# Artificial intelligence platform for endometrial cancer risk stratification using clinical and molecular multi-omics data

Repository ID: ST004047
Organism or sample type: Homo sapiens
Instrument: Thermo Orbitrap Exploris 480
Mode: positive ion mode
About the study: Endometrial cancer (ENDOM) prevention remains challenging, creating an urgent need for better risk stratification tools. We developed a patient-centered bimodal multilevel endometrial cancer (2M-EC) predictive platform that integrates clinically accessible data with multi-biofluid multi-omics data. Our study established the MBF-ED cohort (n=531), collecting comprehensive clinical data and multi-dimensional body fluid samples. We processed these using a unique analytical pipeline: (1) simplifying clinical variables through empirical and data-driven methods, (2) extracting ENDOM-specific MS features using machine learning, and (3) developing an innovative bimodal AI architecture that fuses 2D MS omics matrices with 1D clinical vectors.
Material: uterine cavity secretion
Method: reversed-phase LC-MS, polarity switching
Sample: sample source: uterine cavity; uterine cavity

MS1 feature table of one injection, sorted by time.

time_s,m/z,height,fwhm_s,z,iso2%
211,118.123,3.8e6,3,-,-
211,657.375,3.7e6,3,2,-
211,414.907,3.4e6,3,3,-
211,438.586,2.9e6,4,3,-
211,176.074,2.8e6,7,-,-
211,80.050,2.1e6,27,-,-
211,476.758,1.7e6,3,2,-
211,86.060,1.5e6,7,-,-
211,156.978,1.2e6,98,-,-
211,87.004,1.1e6,70,-,-
211,182.079,1.0e6,5,-,-
211,318.689,8.4e5,3,2,-
211,440.748,8.3e5,3,2,-
211,159.047,7.4e5,7,-,-
211,472.756,6.7e5,7,-,-
211,350.095,6.2e5,7,-,-
212,268.152,1.3e6,6,-,-
212,395.900,1.2e6,4,3,-
212,319.136,1.1e6,4,-,-
212,641.835,7.6e5,5,2,-
212,209.079,5.1e5,7,-,-
212,593.346,1.3e6,4,2,-
212,530.283,7.7e5,4,-,-
212,449.690,5.2e5,3,-,-
213,172.006,2.3e6,5,1,-
213,256.640,1.0e6,4,2,-
214,207.088,1.3e6,4,-,-
214,195.113,1.2e6,4,-,-
214,361.112,1.2e6,5,-,-
214,85.029,8.6e5,5,-,-
214,227.053,5.5e5,3,-,-
214,239.149,9.2e6,4,1,-
214,496.276,4.4e6,3,3,-
214,277.105,1.9e6,4,1,-
214,743.910,1.6e6,3,2,-
214,372.459,1.2e6,4,2,-
214,133.086,1.1e6,4,-,-
214,445.139,1.0e6,4,-,-
214,89.060,8.1e5,6,-,-
215,372.710,8.4e5,3,-,-
215,675.868,7.8e5,3,2,-
215,263.149,5.4e5,5,-,-
215,422.742,5.4e5,3,-,-
215,457.206,5.3e5,6,3,-
216,321.152,3.6e6,5,1,-
216,450.914,1.8e6,3,3,-
216,316.197,8.0e5,4,-,-
216,303.142,7.7e5,5,-,-
216,118.123,3.7e6,5,-,-
216,437.262,1.1e6,4,2,-
216,448.571,7.4e5,4,3,-
216,527.785,7.1e5,3,2,-
216,372.205,6.0e5,3,-,-
216,574.130,5.1e5,3,-,-
217,672.353,7.0e5,4,2,-
218,309.174,9.6e5,3,-,-
218,245.100,5.3e5,5,-,-
218,705.031,5.7e6,5,3,-
218,529.276,1.4e6,5,2,-
218,529.025,1.4e6,4,2,-
218,712.358,1.0e6,5,3,-
218,628.349,8.9e5,4,-,-
218,655.852,7.5e5,4,2,-
218,1065.265,5.3e5,5,-,-
219,616.318,4.9e6,4,2,-
219,261.145,1.9e6,4,1,-
219,601.319,1.8e6,5,1,-
219,82.537,1.7e6,29,-,-
219,250.202,7.3e5,4,-,-
219,283.127,5.3e5,5,-,-
219,1057.544,5.2e5,2,-,-
220,403.888,5.1e6,4,3,-
220,250.094,4.3e6,5,1,-
220,319.137,1.3e6,3,-,-
220,627.309,1.3e6,4,2,-
220,624.302,1.0e6,4,2,-
220,546.788,9.4e5,3,2,-
220,397.885,7.2e5,5,3,-
220,1065.200,5.9e5,6,-,-
220,341.118,5.6e5,3,-,-
220,632.287,5.5e5,4,2,-
220,558.804,5.4e5,4,-,-
220,297.155,5.3e5,3,-,-
220,612.336,8.6e5,4,2,-
220,636.085,8.2e5,7,-,-
220,708.359,6.0e5,5,-,-
220,243.085,6.0e5,5,-,-
220,708.610,5.2e5,5,-,-
221,197.001,1.2e6,134,-,-
221,363.163,7.9e5,3,-,-
221,358.208,5.7e5,3,-,-
221,384.169,5.2e5,4,-,-
222,522.291,6.5e6,4,2,-
222,365.178,2.9e6,4,1,-
222,691.370,1.7e6,3,2,-
222,533.281,7.4e5,4,2,-
222,596.325,6.6e5,5,2,-
222,300.202,4.2e6,4,1,-
222,286.127,2.8e6,3,-,-
222,321.131,2.7e6,4,1,-
